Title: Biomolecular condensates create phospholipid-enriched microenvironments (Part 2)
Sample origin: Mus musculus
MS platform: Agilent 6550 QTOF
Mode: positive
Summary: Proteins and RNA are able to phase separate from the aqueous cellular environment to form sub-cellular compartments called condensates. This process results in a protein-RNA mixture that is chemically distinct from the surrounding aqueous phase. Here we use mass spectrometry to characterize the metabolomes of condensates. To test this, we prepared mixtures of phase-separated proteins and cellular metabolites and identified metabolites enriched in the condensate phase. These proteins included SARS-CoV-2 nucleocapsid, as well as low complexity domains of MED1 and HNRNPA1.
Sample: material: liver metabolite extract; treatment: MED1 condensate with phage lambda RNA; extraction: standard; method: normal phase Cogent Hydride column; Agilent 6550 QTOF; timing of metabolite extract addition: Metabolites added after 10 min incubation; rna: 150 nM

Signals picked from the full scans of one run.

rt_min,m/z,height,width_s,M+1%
1.53,350.3,3.8e5,6,23
1.53,332.3,6.9e4,5,-
1.53,409.3,6.9e4,10,38
1.53,428.3,6.3e4,6,27
1.53,472.3,6.1e4,5,36
1.53,418.4,5.5e4,5,-
1.55,414.3,1.1e6,5,25
1.55,448.4,2.4e5,4,27
1.55,397.3,1.8e5,6,7
1.55,319.3,1.1e5,6,16
1.55,191.2,9.3e4,7,-
1.55,422.4,9.3e4,5,34
1.55,297.2,7.5e4,10,22
1.55,477.1,7.1e4,5,34
1.55,298.3,6.2e4,6,-
1.57,376.3,2.9e5,4,-
1.57,400.3,2.4e5,5,11
1.57,370.3,1.7e5,6,-
1.57,408.4,1.4e5,5,29
1.57,171.1,6.6e4,6,-
1.57,283.1,5.9e4,6,-
1.58,394.3,1.0e6,6,23
1.58,377.3,3.9e5,6,20
1.58,492.4,2.2e5,4,27
1.58,296.3,1.2e5,5,-
1.58,378.3,9.8e4,8,-
1.58,256.2,7.5e4,5,-
1.58,123.1,5.8e4,13,-
1.58,482.3,5.7e4,6,-
1.58,302.2,5.1e4,5,-
1.60,380.3,4.9e5,5,26
1.60,363.3,2.3e5,5,21
1.60,279.2,2.0e5,5,-
1.60,328.2,1.1e5,6,18
1.60,372.3,1.0e5,5,-
1.60,472.4,9.2e4,6,27
1.60,584.4,6.1e4,4,-
1.60,508.5,5.7e4,4,-
1.62,458.3,1.9e6,5,25
1.62,291.1,1.1e6,5,18
1.62,279.2,1.5e5,7,-
1.62,441.3,5.7e4,6,-
1.62,386.3,5.0e4,11,-
1.63,444.3,3.6e5,4,25
1.63,420.3,2.8e5,5,39
1.63,470.3,2.4e5,5,23
1.63,412.3,2.2e5,5,21
1.63,528.4,2.1e5,4,29
1.63,586.4,1.8e5,5,32
1.63,466.4,1.7e5,4,29
1.63,644.5,1.3e5,5,37
1.63,536.4,1.2e5,4,-
1.63,354.2,1.0e5,5,-
1.63,702.5,1.0e5,5,40
1.63,382.0,9.1e4,23,-
1.63,760.5,7.6e4,5,43
1.63,290.1,6.6e4,5,-
1.63,818.6,5.8e4,5,-
1.63,514.3,5.1e4,4,-
1.65,438.4,1.7e6,4,24
1.65,452.4,3.4e5,4,25
1.65,59.1,7.5e4,13,-
1.65,526.4,5.9e4,5,32
1.65,398.3,5.2e4,8,-
1.67,424.4,1.2e6,4,26
1.67,251.0,4.1e5,11,-
1.67,542.4,2.6e5,4,33
1.67,600.4,2.2e5,4,32
1.67,658.5,1.8e5,4,34
1.67,368.3,1.5e5,4,-
1.67,716.5,1.2e5,5,40
1.67,552.5,1.0e5,4,-
1.67,516.4,1.0e5,3,-
1.67,774.6,8.6e4,5,41
1.67,407.3,8.2e4,4,-
1.67,214.2,6.8e4,5,-
1.67,267.1,6.6e4,5,30
1.67,832.6,5.8e4,5,47
1.68,502.4,1.9e6,4,28
1.68,488.4,3.2e5,4,-
1.68,510.4,1.4e5,4,29
1.68,464.4,1.2e5,4,19
1.68,181.0,1.1e5,4,-
1.68,362.1,9.1e4,3,-
1.68,524.4,9.0e4,4,-
1.70,482.4,1.4e6,4,27
1.70,468.4,1.2e6,3,27
1.70,546.4,9.9e5,4,31
1.70,516.2,4.2e5,7,30
1.70,496.4,3.0e5,4,31
1.70,540.4,2.6e5,4,-
1.70,498.4,2.3e5,5,26
1.70,532.4,1.8e5,3,-
1.70,672.5,1.7e5,4,35
1.70,730.5,1.1e5,4,42
1.70,517.2,1.1e5,7,43
1.70,554.5,1.1e5,4,-
1.70,788.6,9.5e4,4,-
1.70,607.5,8.4e4,4,-
1.70,665.5,7.6e4,3,-
1.70,568.4,7.5e4,5,-
1.70,846.6,7.2e4,4,-
1.70,464.3,6.9e4,6,31
1.70,630.4,5.6e4,8,-
1.72,512.4,1.1e6,4,29
1.72,526.4,1.1e6,4,28
1.72,570.5,8.9e5,4,33
1.72,732.5,3.3e5,4,38
1.72,790.6,2.6e5,3,43
1.72,584.5,2.2e5,4,-
1.72,440.3,2.1e5,4,-
1.72,848.6,2.0e5,4,48
1.72,382.3,1.8e5,4,20
1.72,576.4,1.3e5,3,-
1.72,684.6,1.1e5,3,-
1.72,656.5,8.2e4,6,-
1.72,612.5,7.6e4,5,36
1.72,438.4,6.1e4,4,-
1.72,324.2,5.1e4,5,-
1.73,533.3,1.3e6,4,29
1.73,480.3,1.0e6,4,28
1.73,498.3,5.5e5,4,11
1.73,516.3,3.9e5,5,32
1.73,674.5,3.8e5,5,37
1.73,634.5,3.1e5,4,39
1.73,557.4,2.5e5,4,-
1.73,462.3,2.3e5,4,29
1.73,315.1,2.0e5,21,12
1.73,499.3,1.7e5,4,31
1.73,163.0,1.7e5,5,-
1.73,728.6,1.0e5,5,47
1.73,264.1,9.0e4,48,-
1.73,554.3,5.6e4,5,-
1.73,466.2,5.4e4,4,-
1.75,616.5,6.1e5,4,33
1.75,628.5,1.7e5,5,34
1.75,620.4,1.1e5,4,34
1.76,307.1,6.8e6,19,11
1.76,558.4,8.3e5,5,30
1.76,614.5,6.6e5,6,34
1.78,500.4,1.0e6,5,25
1.78,700.6,1.1e5,5,39
1.78,425.3,7.2e4,5,-
1.78,718.5,5.4e4,5,-
1.80,600.5,1.2e6,5,33
1.80,442.3,1.1e6,5,22
1.80,678.5,4.0e5,5,36
1.80,484.4,6.8e4,6,-
1.81,384.3,6.3e5,5,23
1.81,367.3,2.9e5,5,24
1.81,672.5,2.3e5,5,35
1.81,772.6,2.1e5,5,43
1.81,664.5,1.2e5,5,-
1.81,162.1,9.6e4,17,-
1.81,329.1,5.3e4,13,-
1.83,658.5,6.4e5,7,36
1.83,309.2,4.5e5,6,16
1.83,251.2,8.8e4,6,-
1.83,326.3,7.3e4,6,-
1.83,59.1,6.3e4,27,-
1.85,744.6,1.3e5,6,43
1.85,544.4,7.8e4,6,31
1.85,385.3,6.0e4,6,30
1.88,644.5,7.7e5,7,34
1.88,722.5,2.1e5,7,41
1.88,486.4,7.0e4,7,24
1.91,816.6,1.2e5,10,47
1.91,145.1,5.9e4,23,-
1.91,428.3,5.8e4,9,29
1.96,216.1,4.8e5,6,14
1.96,716.6,9.4e4,12,40
1.98,297.2,5.3e4,50,-
2.01,89.1,1.5e5,46,-
2.01,244.2,1.3e5,11,-
2.01,284.2,6.6e4,18,-
2.03,702.5,2.2e5,18,38
2.03,241.2,6.0e4,49,-
2.08,244.2,1.4e5,4,-
2.10,255.2,5.5e4,50,-
2.10,227.2,5.2e4,37,-
2.11,570.5,1.3e5,20,-
2.11,415.2,7.0e4,43,-
2.11,788.6,6.1e4,15,47
2.16,688.5,4.0e5,12,37
2.16,556.4,1.7e5,18,32
2.16,766.5,7.7e4,13,45
2.16,255.2,5.8e4,66,-
2.18,634.5,7.8e4,18,38
2.21,328.2,8.9e4,21,21
2.23,226.2,2.1e5,21,-
2.26,614.5,1.4e5,23,35
2.28,244.2,1.8e5,21,-
2.29,860.7,7.3e4,18,53
2.29,760.6,6.2e4,15,45
2.34,600.5,1.9e5,19,33
2.38,746.6,1.6e5,18,45
2.38,678.5,7.2e4,19,39
2.39,250.1,7.9e5,23,12
2.46,147.1,7.1e5,6,10
2.49,732.5,3.7e5,11,39
2.49,832.6,5.9e4,15,50
2.49,810.6,5.6e4,12,49
2.51,658.5,1.6e5,20,36
2.54,188.1,1.4e5,9,-
2.58,644.5,2.1e5,17,36
2.58,722.5,5.9e4,19,45
2.59,537.3,7.1e4,19,-
2.62,372.2,7.0e4,24,24
2.62,804.6,6.0e4,13,43
2.66,123.1,8.7e6,18,6
2.66,373.0,8.6e4,16,-
2.66,904.7,7.6e4,15,50
2.67,790.6,9.9e4,20,-
2.67,353.2,5.0e4,121,-
2.72,269.2,6.7e4,107,-
2.74,298.1,2.0e5,25,-
2.74,702.5,1.1e5,27,37
2.79,227.2,5.5e4,19,-
2.81,201.1,9.6e4,108,-
2.81,241.2,6.7e4,54,-
2.81,255.2,6.6e4,16,-
2.81,241.2,5.6e4,68,-
2.81,151.1,5.0e4,13,-
2.82,776.6,2.5e5,12,41
2.82,314.2,6.4e4,26,-
2.87,688.5,1.8e5,21,37
2.89,129.1,6.1e4,15,-
2.91,176.1,6.2e4,12,-
2.92,227.2,5.1e4,48,-
3.00,416.2,6.6e4,26,-
3.04,638.1,5.5e4,111,31
3.07,746.6,9.9e4,27,-
3.07,948.7,6.7e4,14,49
3.09,61.0,2.2e5,19,-
3.10,195.1,4.2e5,15,9
3.12,930.2,7.6e4,51,39
3.12,834.6,6.6e4,20,44
3.14,901.2,5.3e4,99,37
3.20,860.7,5.0e4,20,50
3.25,820.6,2.0e5,13,43
3.25,732.5,1.9e5,21,41
3.29,358.2,8.7e4,30,-
3.29,187.1,8.5e4,18,-
3.32,139.1,5.0e4,19,-
3.45,89.1,1.5e5,68,-
3.47,460.3,5.3e4,28,-
3.52,790.6,6.8e4,34,45
3.70,137.0,1.4e6,23,6
3.70,256.2,3.5e5,17,16
3.72,239.2,1.3e6,16,11
3.72,269.1,2.7e5,25,-
3.72,776.6,1.6e5,23,42
3.77,537.2,1.5e5,16,25
3.77,864.6,1.1e5,14,45
3.77,402.2,6.9e4,36,-
3.98,268.1,2.2e5,17,-
4.05,292.1,2.6e5,250,-
4.06,293.1,2.3e7,370,18
4.06,160.1,3.4e5,286,-
4.06,153.1,8.2e4,15,-
4.11,346.0,1.0e5,35,-
4.11,317.1,7.5e4,40,-
4.16,251.0,8.4e4,25,-
4.31,820.6,1.1e5,25,44
4.38,284.2,6.8e4,10,-
4.41,908.7,5.2e4,18,46
4.44,300.2,7.7e5,20,15
4.44,283.2,5.1e5,20,15
4.68,189.1,1.8e5,125,-
4.96,930.2,5.9e4,43,-
5.01,331.1,2.4e5,130,-
5.06,864.6,1.3e5,23,48
5.24,270.1,5.9e4,15,-
5.25,288.1,6.0e5,16,10
5.25,575.1,1.2e5,12,22
5.27,867.2,1.9e5,15,32
5.30,344.2,1.7e6,17,15
5.30,327.2,2.8e5,18,17
5.35,136.1,2.7e5,15,-
5.59,290.1,1.2e5,10,-
5.63,908.7,1.7e5,17,47
5.93,371.2,1.3e5,14,19
5.95,388.3,2.1e6,14,17
6.05,330.2,8.4e4,33,-
6.10,952.7,1.7e5,14,51
6.10,485.4,6.2e4,14,-
6.20,129.1,6.3e4,154,-
6.30,159.1,1.3e5,144,-
6.41,173.1,5.6e4,152,-
6.48,507.4,8.2e4,12,-
6.50,432.3,1.6e6,12,19
6.50,996.7,1.5e5,12,53
6.66,1210.3,7.5e4,11,41
6.68,126.0,1.3e6,12,3
6.68,668.1,3.5e5,12,22
6.68,251.0,1.1e5,9,-
6.69,1085.2,9.9e4,14,36
6.73,960.2,1.0e5,17,36
6.76,835.2,1.4e5,21,30
6.83,1040.7,1.5e5,10,53
6.83,529.4,1.0e5,10,-
6.83,529.9,5.9e4,11,-
6.94,143.1,1.7e5,140,-
6.97,476.3,1.3e6,11,22
7.12,1084.8,1.2e5,11,56
7.12,551.4,1.1e5,12,23
7.12,551.9,7.5e4,12,-
7.41,520.3,1.1e6,11,24
7.44,573.4,1.5e5,11,22
7.44,1128.8,9.7e4,11,58
7.44,573.9,9.6e4,11,-
7.52,609.1,5.8e4,11,-
7.54,921.2,1.9e5,10,34
7.54,317.1,9.0e4,9,-
7.54,901.2,7.0e4,13,36
7.55,346.2,5.7e4,10,-
7.69,595.4,1.9e5,8,25
7.69,595.9,1.3e5,8,-
7.69,1172.8,9.7e4,8,58
7.82,564.4,8.3e5,10,26
7.88,247.1,1.1e5,126,-
7.92,233.1,8.1e4,98,-
7.92,1216.8,7.2e4,9,64
7.93,617.4,1.8e5,10,26
7.93,617.9,1.2e5,10,-
8.02,189.1,3.4e5,181,-
8.03,900.2,9.7e4,19,34
8.17,639.4,3.1e5,10,27
8.17,639.9,2.1e5,10,12
8.20,608.4,8.6e5,10,29
8.22,166.1,3.5e5,7,11
8.23,120.1,1.1e5,7,-
8.25,675.5,5.5e4,9,-
8.28,253.1,1.0e5,9,-
8.30,187.1,2.0e5,228,-
8.30,363.1,8.2e4,8,-
8.30,270.2,7.5e4,9,-
8.33,182.1,2.1e5,9,-
8.38,574.1,2.0e5,15,20
8.41,661.5,2.8e5,10,31
8.41,662.0,2.1e5,10,14
8.48,176.1,2.8e5,12,-
8.48,190.1,1.7e5,13,-
8.48,188.1,8.9e4,8,-
8.48,130.1,5.6e4,12,-
8.50,284.1,1.3e5,11,-
8.51,194.1,3.3e5,11,9
8.51,407.2,1.1e5,8,-
8.51,350.1,7.4e4,8,-
8.55,652.4,7.1e5,11,33
8.55,294.2,1.9e5,12,-
8.55,666.1,1.6e5,22,23
8.55,59.1,5.3e4,101,-
8.56,321.1,9.0e4,27,-
8.60,150.1,2.5e5,8,-
8.61,132.1,1.6e6,7,7
8.63,314.2,1.6e5,8,15
8.63,297.2,5.9e4,8,-
8.65,683.5,2.6e5,10,32
8.65,684.0,1.9e5,10,15
8.73,235.1,3.1e5,64,10
8.74,315.1,3.9e5,45,10
8.74,331.1,3.4e5,46,12
8.74,451.2,8.6e4,8,-
8.79,274.1,1.3e5,11,-
8.79,131.1,1.0e5,50,-
8.81,132.1,1.6e6,9,7
8.81,371.3,8.3e4,9,-
8.83,86.1,4.5e5,9,7
8.83,832.6,6.0e4,9,50
8.85,178.1,2.2e5,11,8
8.86,162.1,1.7e5,9,-
8.89,696.4,5.0e5,11,33
8.89,705.5,2.2e5,12,32
8.89,706.0,1.6e5,12,13
8.89,810.6,1.0e5,10,47
8.89,357.2,5.0e4,12,-
8.91,806.6,3.8e5,8,48
8.91,884.5,7.1e4,8,57
8.96,782.6,3.3e5,9,49
8.96,860.5,6.9e4,9,58
8.98,780.6,9.6e4,9,46
8.99,309.1,2.4e5,7,13
8.99,358.2,2.4e5,8,15
8.99,343.3,1.8e5,8,21
9.03,578.3,5.1e4,9,-
9.06,784.6,1.6e5,11,46
9.06,786.6,1.3e5,9,43
9.06,206.1,5.8e4,7,-
9.08,380.1,6.8e4,7,-
9.09,560.1,1.8e5,19,18
9.09,233.1,6.4e4,13,-
9.11,264.1,1.1e6,12,10
9.11,234.1,1.4e5,12,-
9.13,758.6,5.8e5,9,47
9.13,190.1,2.0e5,8,-
9.13,836.5,1.2e5,9,51
9.13,130.1,8.5e4,8,-
9.13,756.6,7.2e4,10,46
9.14,280.1,1.9e5,19,14
